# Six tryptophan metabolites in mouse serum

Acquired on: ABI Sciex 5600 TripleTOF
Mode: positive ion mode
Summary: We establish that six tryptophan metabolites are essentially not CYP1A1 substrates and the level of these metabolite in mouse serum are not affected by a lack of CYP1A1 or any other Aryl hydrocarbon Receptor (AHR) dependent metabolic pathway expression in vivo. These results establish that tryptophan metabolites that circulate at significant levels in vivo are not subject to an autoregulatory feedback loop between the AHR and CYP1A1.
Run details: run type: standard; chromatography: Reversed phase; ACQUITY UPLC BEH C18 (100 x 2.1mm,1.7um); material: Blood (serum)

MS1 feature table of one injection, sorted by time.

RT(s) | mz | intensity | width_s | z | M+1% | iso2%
910 | 458.3203 | 5.2e2 | 10 | - | - | -
910 | 901.5187 | 4.7e2 | 17 | - | - | -
910 | 383.3171 | 4.5e2 | 14 | - | - | -
910 | 274.2743 | 3.5e2 | 19 | - | - | -
912 | 327.2509 | 1.2e3 | 10 | - | - | -
912 | 877.5955 | 8.5e2 | 14 | - | - | -
912 | 864.5675 | 6.1e2 | 24 | - | - | -
912 | 393.3333 | 5.0e2 | 17 | - | - | -
912 | 759.1520 | 4.9e2 | 21 | - | - | -
912 | 186.2218 | 3.6e2 | 24 | - | - | -
912 | 405.7701 | 3.3e2 | 19 | - | - | -
915 | 962.5465 | 5.3e2 | 24 | - | - | -
915 | 788.0462 | 5.0e2 | 24 | - | - | -
915 | 900.4859 | 3.4e2 | 21 | - | - | -
917 | 416.2799 | 7.3e2 | 36 | 2 | 73 | -
917 | 869.5368 | 6.7e2 | 17 | - | - | -
917 | 859.5382 | 6.0e2 | 21 | - | - | -
920 | 704.4478 | 9.7e2 | 26 | - | - | -
920 | 825.0534 | 7.8e2 | 21 | - | - | -
920 | 799.5511 | 7.5e2 | 14 | - | - | -
920 | 910.5154 | 6.8e2 | 19 | - | - | -
920 | 732.4821 | 6.3e2 | 21 | - | - | -
920 | 425.2722 | 5.3e2 | 14 | - | - | -
920 | 652.4176 | 4.0e2 | 17 | - | - | -
920 | 115.9634 | 3.1e2 | 26 | - | - | -
922 | 622.4092 | 1.2e3 | 12 | - | - | -
922 | 836.5452 | 1.1e3 | 19 | - | - | -
922 | 408.2597 | 6.8e2 | 21 | - | - | -
922 | 831.9548 | 5.3e2 | 14 | - | - | -
924 | 424.2709 | 1.1e3 | 102 | 2 | 64 | -
924 | 633.2843 | 7.6e2 | 26 | - | - | -
924 | 805.0023 | 7.5e2 | 17 | - | - | -
924 | 907.5692 | 5.6e2 | 12 | - | - | -
924 | 877.5148 | 4.9e2 | 12 | - | - | -
924 | 746.4681 | 4.2e2 | 10 | - | - | -
927 | 801.5470 | 9.1e2 | 26 | - | - | -
927 | 815.0488 | 8.8e2 | 55 | - | - | -
927 | 863.5421 | 8.0e2 | 14 | - | - | -
927 | 480.3366 | 6.6e2 | 36 | - | - | -
927 | 929.4785 | 6.6e2 | 12 | - | - | -
927 | 434.2601 | 6.2e2 | 31 | - | - | -
927 | 217.1051 | 4.8e2 | 45 | - | - | -
929 | 789.6099 | 1.1e3 | 48 | - | - | -
929 | 767.5367 | 9.6e2 | 31 | - | - | -
929 | 789.5542 | 9.2e2 | 31 | - | - | -
929 | 319.1607 | 8.7e2 | 69 | - | - | -
929 | 869.5243 | 8.1e2 | 14 | 1 | 78 | -
929 | 930.4893 | 7.7e2 | 36 | - | - | -
929 | 60.0442 | 7.3e2 | 425 | - | - | -
929 | 907.4943 | 6.4e2 | 40 | - | - | -
929 | 476.3086 | 5.9e2 | 57 | - | - | -
931 | 901.5071 | 1.0e3 | 48 | - | - | -
931 | 824.0389 | 9.2e2 | 36 | - | - | -
931 | 862.6166 | 8.3e2 | 33 | - | - | -
931 | 850.0620 | 8.2e2 | 14 | - | - | -
931 | 373.2201 | 8.2e2 | 55 | - | - | -
931 | 885.5163 | 7.0e2 | 19 | - | - | -
931 | 447.2638 | 6.7e2 | 67 | - | - | -
931 | 273.1670 | 6.7e2 | 24 | - | - | -
931 | 844.5909 | 6.0e2 | 17 | - | - | -
931 | 867.5282 | 5.5e2 | 24 | - | - | -
934 | 830.0654 | 1.1e3 | 21 | - | - | -
934 | 404.2847 | 1.1e3 | 33 | - | - | -
934 | 367.1934 | 9.7e2 | 14 | - | - | -
934 | 145.9542 | 4.4e2 | 62 | - | - | -
936 | 859.6035 | 1.2e3 | 17 | - | - | -
936 | 882.5884 | 1.0e3 | 21 | - | - | -
936 | 910.5046 | 9.1e2 | 12 | - | - | -
936 | 727.5367 | 7.4e2 | 31 | - | - | -
939 | 832.0694 | 1.2e3 | 45 | 1 | 85 | -
939 | 444.7633 | 9.3e2 | 78 | - | - | -
939 | 956.5055 | 8.7e2 | 17 | - | - | -
939 | 422.2579 | 6.2e2 | 52 | - | - | -
941 | 853.5940 | 1.2e3 | 21 | - | - | -
941 | 796.0709 | 1.0e3 | 107 | - | - | -
941 | 371.3175 | 9.9e2 | 57 | - | - | -
941 | 832.9403 | 8.9e2 | 17 | - | - | -
941 | 90.5068 | 3.8e2 | 29 | - | - | -
943 | 840.0669 | 1.1e3 | 43 | - | - | -
943 | 331.2086 | 9.9e2 | 21 | - | - | -
943 | 416.2807 | 8.3e2 | 17 | - | - | -
946 | 841.0574 | 8.3e2 | 48 | - | - | -
948 | 827.0574 | 1.1e3 | 69 | - | - | -
948 | 441.2076 | 7.9e2 | 24 | - | - | -
948 | 351.2123 | 7.8e2 | 17 | - | - | -
948 | 443.3315 | 5.6e2 | 29 | - | - | -
950 | 874.5775 | 1.1e3 | 17 | - | - | -
950 | 182.9613 | 9.5e2 | 33 | - | - | -
950 | 846.6181 | 9.5e2 | 26 | - | - | -
950 | 341.2665 | 6.6e2 | 12 | - | - | -
950 | 69.9941 | 3.7e2 | 17 | - | - | -
953 | 881.4903 | 1.1e3 | 19 | - | - | -
953 | 384.8286 | 9.6e2 | 40 | - | - | -
953 | 721.5564 | 9.5e2 | 29 | - | - | -
953 | 893.5922 | 5.8e2 | 19 | - | - | -
955 | 126.9620 | 1.2e3 | 219 | - | - | -
960 | 863.5470 | 9.1e2 | 21 | - | - | -
960 | 319.1594 | 6.9e2 | 24 | - | - | -
960 | 809.0625 | 6.2e2 | 24 | - | - | -
960 | 150.1274 | 4.3e2 | 45 | - | - | -
962 | 309.1334 | 1.1e3 | 14 | - | - | -
962 | 664.4639 | 9.0e2 | 33 | - | - | -
965 | 100.9563 | 6.8e2 | 102 | - | - | -
967 | 820.0628 | 1.2e3 | 14 | - | - | -
967 | 885.5047 | 1.1e3 | 14 | - | - | -
967 | 407.7543 | 9.8e2 | 19 | - | - | -
967 | 877.5999 | 5.2e2 | 19 | - | - | -
969 | 98.0000 | 3.4e2 | 14 | - | - | -
972 | 507.3588 | 8.7e2 | 19 | - | - | -
974 | 855.5630 | 1.1e3 | 29 | - | - | -
974 | 399.2531 | 9.2e2 | 17 | - | - | -
977 | 436.2548 | 1.1e3 | 17 | - | - | -
979 | 678.4706 | 1.2e3 | 24 | - | - | -
979 | 430.2528 | 1.2e3 | 21 | - | - | -
979 | 804.6084 | 1.2e3 | 19 | - | - | -
981 | 389.1582 | 1.1e3 | 19 | - | - | -
984 | 145.9557 | 9.7e2 | 17 | - | - | -
984 | 283.2618 | 7.8e2 | 19 | - | - | -
984 | 361.2706 | 6.9e2 | 12 | - | - | -
984 | 812.6330 | 6.9e2 | 19 | - | - | -
986 | 309.1308 | 9.9e2 | 24 | - | - | -
986 | 748.5809 | 9.6e2 | 24 | - | - | -
986 | 888.5041 | 8.4e2 | 12 | - | - | -
988 | 855.5798 | 1.1e3 | 21 | - | - | -
988 | 389.2536 | 9.2e2 | 74 | - | - | -
991 | 756.4799 | 1.2e3 | 26 | - | - | -
991 | 841.5746 | 6.8e2 | 21 | - | - | -
991 | 85.9407 | 6.6e2 | 59 | - | - | -
993 | 818.5458 | 9.0e2 | 29 | - | - | -
996 | 796.6224 | 6.3e2 | 19 | - | - | -
998 | 182.9581 | 8.8e2 | 19 | - | - | -
998 | 138.9735 | 7.0e2 | 19 | - | - | -
1000 | 184.0729 | 1.2e3 | 17 | - | - | -
1003 | 876.5949 | 1.2e3 | 19 | - | - | -
1003 | 213.1088 | 1.1e3 | 55 | - | - | -
1003 | 507.3631 | 1.1e3 | 17 | - | - | -
1012 | 446.2631 | 6.9e2 | 21 | - | - | -
1015 | 890.5311 | 9.5e2 | 17 | - | - | -
1017 | 718.5637 | 9.7e2 | 26 | - | - | -
1017 | 837.0278 | 8.3e2 | 24 | - | - | -
1019 | 819.0634 | 1.2e3 | 33 | - | - | -
1019 | 395.3551 | 1.1e3 | 14 | - | - | -
1022 | 732.4772 | 9.1e2 | 24 | - | - | -
1024 | 446.7649 | 1.1e3 | 33 | - | - | -
1026 | 859.5957 | 8.1e2 | 29 | - | - | -
1026 | 866.5159 | 7.6e2 | 26 | - | - | -
1026 | 436.2517 | 5.8e2 | 26 | - | - | -
1029 | 833.5363 | 8.7e2 | 19 | - | - | -
1029 | 355.2823 | 8.7e2 | 10 | - | - | -
1029 | 768.5361 | 7.6e2 | 24 | - | - | -
1029 | 902.5085 | 6.7e2 | 24 | - | - | -
1031 | 827.5509 | 1.1e3 | 14 | - | - | -
1031 | 397.3831 | 1.0e3 | 45 | - | - | -
1031 | 737.5741 | 1.0e3 | 19 | - | - | -
1031 | 85.9402 | 6.5e2 | 33 | - | - | -
1031 | 69.9934 | 5.5e2 | 19 | - | - | -
1036 | 811.0392 | 1.1e3 | 33 | - | - | -
1036 | 184.0731 | 1.1e3 | 19 | - | - | -
1036 | 911.4861 | 9.7e2 | 12 | - | - | -
1036 | 865.5202 | 5.6e2 | 26 | - | - | -
1038 | 839.5599 | 1.1e3 | 17 | - | - | -
1038 | 719.5709 | 1.1e3 | 19 | - | - | -
1038 | 625.5100 | 6.6e2 | 12 | - | - | -
1041 | 832.0719 | 1.0e3 | 19 | - | - | -
1041 | 858.5429 | 9.4e2 | 14 | - | - | -
1041 | 894.6012 | 9.3e2 | 17 | - | - | -
1041 | 862.5513 | 8.8e2 | 29 | - | - | -
1041 | 801.5367 | 8.5e2 | 14 | - | - | -
1041 | 351.2159 | 8.3e2 | 17 | - | - | -
1043 | 874.5741 | 1.2e3 | 12 | - | - | -
1043 | 718.5724 | 1.1e3 | 19 | - | - | -
1043 | 836.5424 | 8.6e2 | 14 | - | - | -
1043 | 384.8240 | 5.6e2 | 14 | - | - | -
1045 | 827.0532 | 1.1e3 | 64 | - | - | -
1045 | 505.3456 | 9.9e2 | 31 | - | - | -
1045 | 748.5819 | 9.8e2 | 14 | - | - | -
1045 | 897.5451 | 7.9e2 | 21 | - | - | -
1045 | 441.2083 | 5.3e2 | 19 | - | - | -
1048 | 309.1314 | 9.9e2 | 57 | - | - | -
1050 | 867.5347 | 1.2e3 | 14 | - | - | -
1050 | 901.5039 | 1.1e3 | 31 | - | - | -
1050 | 228.1938 | 8.3e2 | 40 | - | - | -
1053 | 732.4792 | 8.9e2 | 19 | - | - | -
1053 | 866.5350 | 7.2e2 | 12 | - | - | -
1055 | 849.5560 | 1.2e3 | 21 | - | - | -
1055 | 823.6087 | 1.1e3 | 19 | - | - | -
1055 | 862.6215 | 1.0e3 | 31 | - | - | -
1055 | 929.4824 | 7.5e2 | 50 | - | - | -
1055 | 407.2558 | 5.3e2 | 19 | - | - | -
1057 | 758.1896 | 1.2e3 | 26 | - | - | -
1057 | 785.1012 | 9.6e2 | 24 | - | - | -
1057 | 826.5729 | 9.6e2 | 19 | - | - | -
1060 | 765.5980 | 1.2e3 | 14 | - | - | -
1060 | 718.5805 | 1.2e3 | 14 | - | - | -
1060 | 408.2604 | 1.1e3 | 64 | - | - | -
1060 | 825.0482 | 5.8e2 | 38 | - | - | -
1062 | 838.5552 | 1.1e3 | 40 | - | - | -
1062 | 798.5394 | 9.6e2 | 21 | - | - | -
1062 | 404.2775 | 9.5e2 | 10 | - | - | -
1062 | 852.4884 | 8.4e2 | 24 | - | - | -
